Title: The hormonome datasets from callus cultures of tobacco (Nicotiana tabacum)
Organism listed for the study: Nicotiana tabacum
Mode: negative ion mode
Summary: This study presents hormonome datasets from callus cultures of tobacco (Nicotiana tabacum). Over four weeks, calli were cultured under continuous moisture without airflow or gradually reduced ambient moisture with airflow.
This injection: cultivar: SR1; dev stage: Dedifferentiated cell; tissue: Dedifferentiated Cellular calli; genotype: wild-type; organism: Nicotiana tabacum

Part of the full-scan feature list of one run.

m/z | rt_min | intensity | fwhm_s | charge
209.058 | 15.66 | 1.9e3 | 5 | -
209.056 | 15.82 | 1.2e3 | 4 | -
209.013 | 15.85 | 1.4e3 | 6 | -
214.003 | 15.88 | 1.9e3 | 10 | -
209.096 | 15.88 | 9.5e3 | 4 | -
209.110 | 15.89 | 2.0e3 | 4 | -
209.102 | 15.92 | 4.2e5 | 7 | -
209.057 | 15.95 | 1.5e3 | 8 | -
214.003 | 15.95 | 1.8e3 | 16 | -
214.072 | 15.98 | 1.1e3 | 18 | -
214.036 | 16.00 | 8.2e2 | 4 | -
214.182 | 16.01 | 1.6e3 | 5 | -
209.057 | 16.05 | 2.2e3 | 5 | -
209.073 | 16.09 | 2.8e4 | 6 | -
209.101 | 16.13 | 6.8e5 | 6 | -
209.082 | 16.13 | 2.8e5 | 6 | -
214.109 | 16.16 | 2.0e3 | 30 | -
214.019 | 16.16 | 2.0e3 | 4 | -
214.036 | 16.17 | 1.1e3 | 3 | -
209.155 | 16.18 | 2.7e3 | 8 | -
214.063 | 16.18 | 1.3e3 | 6 | -
214.150 | 16.23 | 1.4e3 | 2 | -
214.003 | 16.25 | 2.1e3 | 7 | -
209.021 | 16.26 | 1.2e3 | 4 | -
214.063 | 16.29 | 1.2e3 | 4 | -
214.072 | 16.30 | 1.2e3 | 8 | -
214.019 | 16.31 | 7.1e2 | 2 | -
214.150 | 16.35 | 8.9e2 | 2 | -
214.063 | 16.36 | 1.5e3 | 6 | -
214.154 | 16.36 | 1.5e3 | 2 | -
214.036 | 16.38 | 9.7e2 | 5 | -
209.021 | 16.41 | 7.4e2 | 3 | -
214.088 | 16.44 | 2.0e3 | 12 | -
214.145 | 16.46 | 1.1e4 | 14 | -
209.155 | 16.46 | 3.3e3 | 10 | -
209.014 | 16.54 | 1.6e3 | 11 | -
209.031 | 16.54 | 7.9e2 | 2 | -
209.072 | 16.58 | 8.6e2 | 3 | -
209.021 | 16.59 | 1.6e3 | 3 | -
214.081 | 16.64 | 1.0e3 | 3 | -
214.154 | 16.65 | 2.5e3 | 12 | -
214.073 | 16.65 | 1.2e3 | 3 | -
208.940 | 16.69 | 3.2e3 | 43 | -
214.063 | 16.70 | 1.4e3 | 6 | -
214.003 | 16.71 | 1.8e3 | 12 | -
209.057 | 16.71 | 1.7e3 | 18 | -
214.072 | 16.73 | 1.1e3 | 4 | -
214.109 | 16.73 | 1.3e3 | 3 | -
214.088 | 16.73 | 1.2e3 | 4 | -
209.014 | 16.79 | 1.5e3 | 3 | -
214.062 | 16.80 | 1.5e3 | 2 | -
214.072 | 16.80 | 1.0e3 | 9 | -
214.036 | 16.80 | 1.0e3 | 2 | -
214.088 | 16.83 | 9.9e2 | 2 | -
214.051 | 16.83 | 8.9e2 | 3 | -
209.155 | 16.85 | 1.6e3 | 9 | -
214.088 | 16.92 | 1.2e3 | 3 | -
209.014 | 16.93 | 1.4e3 | 8 | -
214.154 | 16.96 | 1.8e3 | 12 | -
331.213 | 17.02 | 5.5e4 | 6 | -
333.137 | 17.02 | 8.6e3 | 4 | -
333.156 | 17.03 | 3.7e3 | 7 | -
333.050 | 17.03 | 2.5e3 | 3 | -
333.120 | 17.05 | 2.5e3 | 8 | -
333.229 | 17.05 | 2.3e3 | 3 | -
331.083 | 17.06 | 1.6e3 | 5 | -
333.083 | 17.06 | 1.8e3 | 3 | -
331.131 | 17.08 | 9.8e3 | 18 | -
333.219 | 17.09 | 1.4e3 | 3 | -
333.147 | 17.11 | 3.8e3 | 3 | -
331.148 | 17.12 | 6.9e3 | 6 | -
331.104 | 17.13 | 4.4e3 | 9 | -
331.177 | 17.15 | 8.4e4 | 10 | -
333.100 | 17.16 | 1.4e3 | 4 | -
333.120 | 17.18 | 2.8e3 | 3 | -
331.140 | 17.18 | 1.4e4 | 11 | -
331.120 | 17.26 | 5.6e3 | 23 | -
333.099 | 17.27 | 1.6e3 | 4 | -
331.249 | 17.28 | 1.8e4 | 6 | -
333.229 | 17.29 | 2.4e3 | 6 | -
333.147 | 17.30 | 9.5e3 | 9 | -
331.192 | 17.31 | 1.5e3 | 3 | -
331.148 | 17.34 | 1.2e4 | 9 | -
331.167 | 17.34 | 4.9e3 | 11 | -
333.192 | 17.38 | 5.0e4 | 7 | -
331.204 | 17.41 | 1.6e4 | 6 | -
331.157 | 17.44 | 6.4e3 | 11 | -
333.208 | 17.45 | 2.4e3 | 5 | -
333.031 | 17.46 | 7.4e3 | 7 | -
333.183 | 17.46 | 1.6e3 | 5 | -
333.111 | 17.48 | 1.6e3 | 3 | -
333.219 | 17.48 | 1.4e3 | 3 | -
333.022 | 17.48 | 1.4e3 | 3 | -
331.266 | 17.49 | 4.6e3 | 5 | -
333.208 | 17.51 | 2.4e3 | 5 | -
331.240 | 17.52 | 2.4e6 | 6 | -
333.245 | 17.52 | 1.9e4 | 6 | -
331.000 | 17.54 | 1.4e4 | 89 | -
331.193 | 17.55 | 3.7e3 | 9 | -
333.229 | 17.56 | 1.6e3 | 3 | -
331.148 | 17.61 | 4.2e3 | 6 | -
331.104 | 17.63 | 4.6e3 | 18 | -
331.082 | 17.63 | 1.1e3 | 2 | -
333.156 | 17.64 | 4.9e3 | 39 | -
333.182 | 17.65 | 2.0e3 | 7 | -
333.245 | 17.68 | 7.6e3 | 6 | -
333.110 | 17.68 | 4.3e3 | 9 | -
331.240 | 17.70 | 8.4e5 | 6 | -
333.099 | 17.73 | 2.9e3 | 4 | -
331.148 | 17.75 | 8.5e3 | 7 | -
333.229 | 17.80 | 1.2e3 | 4 | -
333.182 | 17.81 | 2.8e3 | 14 | -
333.100 | 17.84 | 1.2e3 | 2 | -
333.245 | 17.84 | 3.1e3 | 3 | -
331.131 | 17.87 | 2.3e3 | 8 | -
331.177 | 17.91 | 8.8e4 | 17 | -
331.203 | 17.92 | 6.0e4 | 6 | -
333.111 | 17.93 | 2.4e3 | 3 | -
331.070 | 17.95 | 2.4e3 | 5 | -
331.149 | 17.96 | 2.6e3 | 4 | -
333.168 | 18.01 | 2.6e6 | 6 | -
331.096 | 18.03 | 2.1e3 | 11 | -
331.167 | 18.05 | 8.6e3 | 11 | -
331.131 | 18.06 | 2.3e3 | 4 | -
333.120 | 18.07 | 2.5e3 | 14 | -
333.229 | 18.10 | 1.9e3 | 5 | -
330.983 | 18.10 | 1.3e3 | 2 | -
331.192 | 18.11 | 1.5e3 | 3 | -
331.148 | 18.13 | 5.1e3 | 4 | -
331.140 | 18.14 | 7.8e3 | 18 | -
331.249 | 18.21 | 1.6e4 | 8 | -
331.119 | 18.25 | 6.4e3 | 13 | -
333.075 | 18.27 | 2.7e3 | 5 | -
331.177 | 18.28 | 9.6e4 | 11 | -
333.112 | 18.29 | 2.0e3 | 3 | -
331.153 | 18.29 | 4.6e4 | 6 | -
333.157 | 18.30 | 6.0e3 | 23 | -
333.050 | 18.30 | 1.6e3 | 9 | -
333.182 | 18.31 | 2.6e3 | 9 | -
333.023 | 18.33 | 1.7e3 | 2 | -
331.203 | 18.36 | 8.6e3 | 8 | -
331.131 | 18.36 | 2.5e3 | 16 | -
331.167 | 18.39 | 1.3e3 | 2 | -
333.120 | 18.40 | 2.7e3 | 12 | -
333.229 | 18.42 | 4.6e3 | 13 | -
333.147 | 18.43 | 2.1e3 | 3 | -
333.111 | 18.43 | 1.8e3 | 6 | -
331.192 | 18.44 | 1.5e3 | 2 | -
333.192 | 18.47 | 3.0e4 | 7 | -
331.192 | 18.47 | 1.7e3 | 2 | -
328.177 | 18.53 | 1.9e3 | 3 | -
322.143 | 18.54 | 6.4e3 | 5 | -
322.152 | 18.56 | 2.8e3 | 6 | -
328.222 | 18.58 | 6.7e5 | 7 | -
328.149 | 18.62 | 4.6e3 | 14 | -
322.130 | 18.63 | 1.5e3 | 4 | -
322.239 | 18.75 | 2.5e3 | 9 | -
328.119 | 18.76 | 3.9e3 | 10 | -
322.130 | 18.79 | 1.9e3 | 3 | -
328.196 | 18.81 | 2.2e3 | 3 | -
328.139 | 18.84 | 4.6e3 | 8 | -
328.197 | 18.84 | 2.5e3 | 3 | -
328.223 | 18.87 | 7.6e5 | 8 | -
328.177 | 18.93 | 1.6e3 | 2 | -
322.100 | 18.95 | 1.4e3 | 4 | -
328.120 | 18.96 | 2.0e3 | 3 | -
322.188 | 18.96 | 7.4e3 | 7 | -
322.138 | 18.97 | 2.9e3 | 4 | -
322.203 | 19.02 | 4.8e3 | 8 | -
322.240 | 19.02 | 2.4e3 | 5 | -
322.142 | 19.05 | 3.8e3 | 4 | -
328.149 | 19.07 | 3.5e3 | 11 | -
328.158 | 19.09 | 1.5e3 | 4 | -
328.120 | 19.15 | 2.5e3 | 8 | -
328.130 | 19.16 | 2.3e3 | 6 | -
322.138 | 19.19 | 4.1e3 | 5 | -
322.094 | 19.21 | 2.0e3 | 11 | -
322.167 | 19.22 | 7.1e3 | 8 | -
328.222 | 19.30 | 4.7e5 | 7 | -
322.130 | 19.33 | 2.1e3 | 3 | -
328.177 | 19.36 | 2.7e3 | 16 | -
322.212 | 19.38 | 1.9e3 | 3 | -
328.120 | 19.41 | 2.7e3 | 8 | -
322.094 | 19.43 | 1.8e3 | 4 | -
322.143 | 19.49 | 5.6e3 | 10 | -
322.176 | 19.51 | 1.0e4 | 12 | -
322.108 | 19.52 | 3.8e3 | 8 | -
322.203 | 19.56 | 1.7e6 | 7 | -
328.223 | 19.56 | 6.8e6 | 7 | -
328.186 | 19.61 | 3.4e4 | 12 | -
328.140 | 19.63 | 5.1e3 | 6 | -
328.053 | 19.77 | 1.6e3 | 4 | -
322.143 | 19.79 | 5.1e3 | 8 | -
328.249 | 19.83 | 3.3e3 | 5 | -
322.175 | 19.85 | 1.0e4 | 8 | -
328.120 | 19.85 | 3.5e3 | 16 | -
328.149 | 19.85 | 2.4e3 | 5 | -
328.177 | 19.87 | 1.7e3 | 10 | -
322.166 | 19.88 | 2.2e3 | 2 | -
322.130 | 19.93 | 1.8e3 | 3 | -
322.167 | 19.94 | 2.4e3 | 5 | -
322.188 | 19.97 | 1.1e4 | 7 | -
322.143 | 19.97 | 3.0e3 | 5 | -
322.211 | 19.98 | 4.6e3 | 6 | -
328.149 | 20.02 | 2.9e3 | 10 | -
328.119 | 20.03 | 2.3e3 | 8 | -
322.136 | 20.05 | 1.8e4 | 8 | -
322.166 | 20.14 | 2.7e3 | 14 | -
328.140 | 20.15 | 6.6e3 | 9 | -
322.144 | 20.23 | 3.3e3 | 3 | -
322.211 | 20.25 | 1.9e3 | 8 | -
322.094 | 20.25 | 1.3e3 | 2 | -
322.212 | 20.34 | 1.2e3 | 2 | -
328.177 | 20.36 | 2.3e3 | 18 | -
